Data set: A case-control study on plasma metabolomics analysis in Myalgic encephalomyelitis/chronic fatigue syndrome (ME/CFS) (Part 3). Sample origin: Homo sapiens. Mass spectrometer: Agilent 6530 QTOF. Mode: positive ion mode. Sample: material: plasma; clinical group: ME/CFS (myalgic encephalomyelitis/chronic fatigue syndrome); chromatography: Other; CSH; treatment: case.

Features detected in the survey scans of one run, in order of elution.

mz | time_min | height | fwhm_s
463.350 | 13.51 | 3.2e3 | 3
189.059 | 13.51 | 2.7e3 | 2
338.093 | 13.51 | 3.9e3 | 5
217.109 | 13.51 | 2.9e3 | 5
218.125 | 13.51 | 2.7e3 | 4
205.184 | 13.51 | 2.5e3 | 4
453.230 | 13.52 | 2.5e3 | 5
162.112 | 13.53 | 3.7e3 | 6
217.105 | 13.53 | 3.6e3 | 3
226.210 | 13.53 | 3.5e3 | 11
168.120 | 13.53 | 2.8e3 | 10
506.415 | 13.53 | 2.5e3 | 3
130.104 | 13.54 | 3.2e3 | 3
272.148 | 13.54 | 3.1e3 | 6
212.181 | 13.55 | 3.2e3 | 5
304.305 | 13.55 | 2.6e3 | 3
383.330 | 13.59 | 2.9e3 | 4
242.124 | 13.60 | 5.8e3 | 5
231.141 | 13.62 | 3.2e3 | 9
222.114 | 13.62 | 3.0e3 | 6
212.192 | 13.62 | 2.9e3 | 4
165.112 | 13.63 | 5.7e3 | 18
140.072 | 13.63 | 2.5e3 | 3
139.120 | 13.64 | 4.4e3 | 17
241.218 | 13.64 | 4.0e3 | 13
152.049 | 13.65 | 3.3e3 | 8
228.105 | 13.67 | 3.2e3 | 5
272.259 | 13.69 | 5.1e3 | 15
218.122 | 13.69 | 3.3e3 | 17
167.097 | 13.71 | 3.1e3 | 5
258.098 | 13.71 | 5.5e3 | 2
144.173 | 13.72 | 3.3e3 | 12
272.262 | 13.74 | 4.2e3 | 11
125.088 | 13.75 | 7.0e3 | 6
214.094 | 13.75 | 4.0e3 | 4
140.077 | 13.75 | 2.8e3 | 13
179.119 | 13.76 | 2.6e3 | 6
239.147 | 13.76 | 3.9e3 | 6
237.175 | 13.76 | 3.1e3 | 4
383.325 | 13.76 | 2.4e3 | 5
151.098 | 13.77 | 4.6e3 | 6
367.266 | 13.77 | 2.4e3 | 13
146.158 | 13.77 | 2.3e3 | 4
258.101 | 13.78 | 5.9e3 | 10
130.103 | 13.78 | 3.2e3 | 12
302.148 | 13.78 | 2.8e3 | 7
196.131 | 13.78 | 2.4e3 | 3
212.193 | 13.80 | 3.1e3 | 8
150.105 | 13.80 | 2.3e3 | 5
226.208 | 13.81 | 3.5e3 | 10
162.120 | 13.81 | 3.3e3 | 4
338.090 | 13.82 | 2.7e3 | 6
130.097 | 13.83 | 2.9e3 | 5
154.118 | 13.83 | 2.7e3 | 5
352.251 | 13.83 | 2.6e3 | 10
189.111 | 13.83 | 2.3e3 | 6
206.089 | 13.84 | 3.2e3 | 9
224.132 | 13.85 | 2.8e3 | 5
214.091 | 13.86 | 3.6e3 | 11
136.070 | 13.86 | 3.5e3 | 5
383.328 | 13.86 | 2.6e3 | 6
196.135 | 13.86 | 2.5e3 | 6
241.219 | 13.87 | 3.3e3 | 10
205.187 | 13.87 | 2.3e3 | 10
125.087 | 13.89 | 6.0e3 | 5
206.095 | 13.89 | 2.9e3 | 3
748.043 | 13.89 | 2.4e3 | 4
222.115 | 13.91 | 4.2e3 | 15
130.102 | 13.91 | 3.0e3 | 6
165.112 | 13.91 | 4.7e3 | 8
208.118 | 13.91 | 2.9e3 | 4
120.094 | 13.94 | 2.4e3 | 6
214.090 | 13.96 | 4.1e3 | 3
